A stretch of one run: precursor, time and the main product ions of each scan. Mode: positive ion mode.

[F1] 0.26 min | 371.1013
| m/z | rel. int. |
|---|---|
| 120.084 | 16 |
| 194.973 | 15 |
| 195.013 | 17 |
| 195.063 | 14 |
| 195.114 | 21 |
| 262.737 | 15 |
| 270.187 | 18 |
| 341.016 | 52 |
| 343.168 | 16 |
| 355.070 | 100 |

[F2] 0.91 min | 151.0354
| m/z | rel. int. |
|---|---|
| 54.629 | 23 |
| 54.639 | 27 |
| 54.642 | 27 |
| 54.646 | 28 |
| 54.649 | 23 |
| 54.657 | 41 |
| 54.692 | 28 |
| 54.703 | 24 |
| 54.715 | 23 |
| 110.009 | 100 |

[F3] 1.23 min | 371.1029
| m/z | rel. int. |
|---|---|
| 194.976 | 9 |
| 195.006 | 13 |
| 195.064 | 9 |
| 195.084 | 8 |
| 195.126 | 11 |
| 195.206 | 11 |
| 262.745 | 8 |
| 340.929 | 36 |
| 343.172 | 9 |
| 355.070 | 100 |

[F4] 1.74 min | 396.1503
| m/z | rel. int. |
|---|---|
| 120.078 | 12 |
| 194.929 | 9 |
| 194.947 | 9 |
| 194.967 | 10 |
| 195.082 | 11 |
| 270.175 | 10 |
| 340.964 | 30 |
| 343.190 | 10 |
| 352.879 | 12 |
| 378.140 | 100 |

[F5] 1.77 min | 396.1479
| m/z | rel. int. |
|---|---|
| 151.062 | 78 |
| 194.933 | 11 |
| 194.988 | 10 |
| 195.023 | 9 |
| 195.086 | 10 |
| 195.138 | 10 |
| 283.104 | 100 |
| 340.957 | 35 |
| 343.183 | 14 |
| 378.140 | 84 |

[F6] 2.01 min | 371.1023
| m/z | rel. int. |
|---|---|
| 195.008 | 14 |
| 195.069 | 10 |
| 195.104 | 13 |
| 195.181 | 11 |
| 262.757 | 10 |
| 322.323 | 10 |
| 340.919 | 41 |
| 343.193 | 12 |
| 352.889 | 9 |
| 355.070 | 100 |

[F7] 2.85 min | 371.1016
| m/z | rel. int. |
|---|---|
| 120.067 | 13 |
| 194.972 | 15 |
| 195.082 | 10 |
| 195.128 | 12 |
| 270.151 | 13 |
| 340.963 | 33 |
| 341.016 | 10 |
| 343.187 | 13 |
| 352.847 | 13 |
| 355.070 | 100 |

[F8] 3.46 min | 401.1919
| m/z | rel. int. |
|---|---|
| 194.951 | 15 |
| 195.030 | 16 |
| 195.130 | 12 |
| 195.208 | 13 |
| 262.739 | 11 |
| 270.187 | 13 |
| 340.946 | 44 |
| 343.170 | 11 |
| 352.894 | 14 |
| 356.134 | 100 |

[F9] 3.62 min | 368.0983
| m/z | rel. int. |
|---|---|
| 192.066 | 100 |
| 195.073 | 8 |
| 195.113 | 10 |
| 195.143 | 6 |
| 195.173 | 9 |
| 195.252 | 9 |
| 262.737 | 9 |
| 322.651 | 7 |
| 340.908 | 26 |
| 343.169 | 9 |

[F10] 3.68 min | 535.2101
| m/z | rel. int. |
|---|---|
| 191.089 | 7 |
| 192.096 | 24 |
| 193.102 | 11 |
| 210.129 | 100 |
| 340.968 | 9 |
| 467.082 | 5 |

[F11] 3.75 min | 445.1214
| m/z | rel. int. |
|---|---|
| 120.070 | 13 |
| 195.129 | 16 |
| 195.224 | 14 |
| 262.731 | 11 |
| 270.157 | 13 |
| 340.956 | 28 |
| 340.996 | 14 |
| 352.857 | 13 |
| 357.054 | 98 |
| 429.089 | 100 |

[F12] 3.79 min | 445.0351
| m/z | rel. int. |
|---|---|
| 195.226 | 10 |
| 262.739 | 9 |
| 270.193 | 9 |
| 340.960 | 23 |
| 341.017 | 14 |
| 343.167 | 10 |
| 352.896 | 8 |
| 357.054 | 100 |
| 401.044 | 15 |
| 429.090 | 54 |

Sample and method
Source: Homo sapiens
Mass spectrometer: LTQ Orbitrap
Method: positive ionization, DDA, LTQ Orbitrap
Time: 120 min
Treatment: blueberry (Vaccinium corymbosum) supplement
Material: urine
Data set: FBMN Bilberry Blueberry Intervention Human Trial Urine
